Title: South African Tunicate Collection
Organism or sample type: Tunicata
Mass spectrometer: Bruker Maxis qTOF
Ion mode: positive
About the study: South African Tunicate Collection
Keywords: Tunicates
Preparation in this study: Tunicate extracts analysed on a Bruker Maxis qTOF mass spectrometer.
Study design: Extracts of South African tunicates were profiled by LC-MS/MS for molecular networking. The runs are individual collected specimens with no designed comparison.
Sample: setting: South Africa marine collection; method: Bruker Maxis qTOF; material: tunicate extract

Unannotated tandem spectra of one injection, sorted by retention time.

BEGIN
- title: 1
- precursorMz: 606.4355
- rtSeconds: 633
mz=149.0927; y=50
mz=173.1307; y=51
mz=189.1303; y=76
mz=190.1249; y=114
mz=217.1229; y=129
mz=235.1316; y=190
mz=245.1268; y=51
mz=258.1484; y=103
mz=259.1538; y=58
mz=276.1601; y=327
mz=277.1619; y=89
mz=294.1693; y=63
mz=322.1656; y=153
mz=336.1816; y=115
mz=337.1851; y=84
mz=434.2910; y=152
mz=435.2859; y=52
mz=606.4366; y=1000
END

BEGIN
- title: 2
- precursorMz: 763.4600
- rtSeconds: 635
mz=184.0744; y=809
mz=185.0778; y=100
mz=253.1723; y=112
mz=259.0942; y=113
mz=265.1054; y=97
mz=277.1035; y=145
mz=283.1184; y=145
mz=295.1193; y=92
mz=305.1004; y=151
mz=323.1143; y=112
mz=486.3559; y=92
mz=643.4177; y=126
mz=703.4412; y=106
mz=760.4976; y=189
mz=760.5853; y=157
mz=761.5064; y=194
mz=761.5822; y=196
mz=763.4570; y=1000
END

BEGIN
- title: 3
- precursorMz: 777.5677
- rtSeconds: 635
mz=174.9305; y=55
mz=184.0735; y=972
mz=185.0761; y=134
mz=186.0766; y=76
mz=302.2132; y=58
mz=315.1549; y=61
mz=363.3339; y=55
mz=413.2600; y=91
mz=467.2045; y=55
mz=718.4383; y=89
mz=719.4731; y=63
mz=773.5076; y=67
mz=773.5981; y=78
mz=774.5567; y=68
mz=774.6409; y=114
mz=775.4950; y=67
mz=775.5679; y=116
mz=777.5688; y=1000
END

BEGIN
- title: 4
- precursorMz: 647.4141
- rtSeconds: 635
mz=179.1112; y=81
mz=189.1247; y=150
mz=207.1398; y=126
mz=217.1224; y=91
mz=235.1327; y=143
mz=253.1450; y=85
mz=265.1585; y=81
mz=299.1469; y=122
mz=302.1717; y=89
mz=307.3050; y=219
mz=323.2944; y=112
mz=337.1044; y=142
mz=475.2653; y=81
mz=482.2671; y=88
mz=587.3897; y=121
mz=588.3901; y=85
mz=645.4755; y=117
mz=647.4140; y=1000
END

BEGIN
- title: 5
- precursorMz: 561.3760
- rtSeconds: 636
mz=147.1131; y=40
mz=209.1203; y=44
mz=223.2021; y=105
mz=229.0748; y=48
mz=237.1109; y=124
mz=238.1181; y=108
mz=337.1032; y=32
mz=338.3473; y=38
mz=409.2137; y=50
mz=449.2542; y=80
mz=475.8328; y=49
mz=558.3669; y=47
mz=559.3392; y=34
mz=559.4669; y=52
mz=559.5172; y=47
mz=561.3747; y=1000
END

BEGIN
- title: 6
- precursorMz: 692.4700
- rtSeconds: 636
mz=182.0812; y=83
mz=184.0750; y=88
mz=211.0601; y=124
mz=228.0881; y=70
mz=284.1499; y=119
mz=360.3248; y=93
mz=368.2799; y=90
mz=390.2678; y=96
mz=451.2798; y=91
mz=498.3466; y=68
mz=520.3241; y=89
mz=521.3229; y=97
mz=632.4514; y=333
mz=633.4486; y=88
mz=688.4789; y=69
mz=689.5217; y=192
mz=690.5143; y=130
mz=692.4712; y=1000
END

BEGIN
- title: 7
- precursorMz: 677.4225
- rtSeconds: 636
mz=109.1014; y=29
mz=111.1178; y=28
mz=114.0902; y=27
mz=135.1171; y=30
mz=149.1310; y=39
mz=156.1384; y=28
mz=184.1741; y=32
mz=195.0992; y=34
mz=207.1013; y=28
mz=279.0854; y=83
mz=303.3037; y=65
mz=321.3172; y=72
mz=338.3430; y=1000
mz=339.3450; y=287
mz=340.3498; y=45
mz=565.3025; y=31
mz=617.4076; y=46
mz=677.4253; y=351
END

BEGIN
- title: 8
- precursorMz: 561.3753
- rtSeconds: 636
mz=133.0852; y=55
mz=135.1211; y=52
mz=189.1315; y=56
mz=208.8697; y=50
mz=223.2053; y=192
mz=224.2143; y=67
mz=227.1661; y=74
mz=237.1182; y=107
mz=238.1183; y=56
mz=250.1029; y=55
mz=254.7287; y=49
mz=299.1581; y=50
mz=338.3390; y=83
mz=420.8257; y=67
mz=449.2375; y=70
mz=558.4335; y=55
mz=559.3935; y=53
mz=561.3749; y=1000
END

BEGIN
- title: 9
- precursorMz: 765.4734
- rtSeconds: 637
mz=184.0738; y=821
mz=215.1058; y=122
mz=217.0918; y=122
mz=247.0970; y=129
mz=265.1070; y=179
mz=283.1192; y=165
mz=305.1015; y=129
mz=323.1148; y=306
mz=333.1726; y=120
mz=577.5551; y=194
mz=705.4565; y=141
mz=761.5061; y=171
mz=761.6028; y=141
mz=762.5023; y=141
mz=762.5859; y=147
mz=763.4623; y=1000
mz=763.6180; y=187
mz=765.4755; y=741
END

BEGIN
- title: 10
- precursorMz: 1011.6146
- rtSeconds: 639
mz=321.1287; y=17
mz=377.1972; y=45
mz=415.1751; y=16
mz=425.2830; y=18
mz=528.3140; y=26
mz=679.4526; y=16
mz=711.4536; y=19
mz=712.4669; y=26
mz=733.4221; y=24
mz=734.4390; y=20
mz=767.3979; y=22
mz=822.4474; y=27
mz=1007.6722; y=62
mz=1008.6607; y=29
mz=1009.4846; y=20
mz=1009.6415; y=26
mz=1009.6844; y=32
mz=1011.6177; y=1000
END

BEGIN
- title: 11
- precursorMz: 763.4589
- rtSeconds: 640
mz=184.0747; y=1000
mz=235.0902; y=73
mz=237.1108; y=139
mz=245.0821; y=126
mz=247.0964; y=76
mz=283.1203; y=192
mz=305.1042; y=74
mz=323.1223; y=87
mz=602.5358; y=102
mz=603.5616; y=70
mz=700.4780; y=77
mz=703.4332; y=152
mz=759.5013; y=70
mz=760.4941; y=288
mz=760.5850; y=111
mz=761.4967; y=126
mz=761.5818; y=132
mz=763.4601; y=433
END

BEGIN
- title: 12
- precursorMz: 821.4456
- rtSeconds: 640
mz=149.0587; y=147
mz=163.1125; y=140
mz=184.0732; y=1000
mz=185.0760; y=96
mz=321.1364; y=161
mz=322.1359; y=67
mz=378.1908; y=67
mz=415.1758; y=101
mz=487.3631; y=78
mz=525.2573; y=71
mz=581.3128; y=95
mz=635.2398; y=65
mz=653.2495; y=196
mz=654.2645; y=88
mz=709.3224; y=84
mz=818.5063; y=75
mz=818.5885; y=98
mz=819.6094; y=71
END
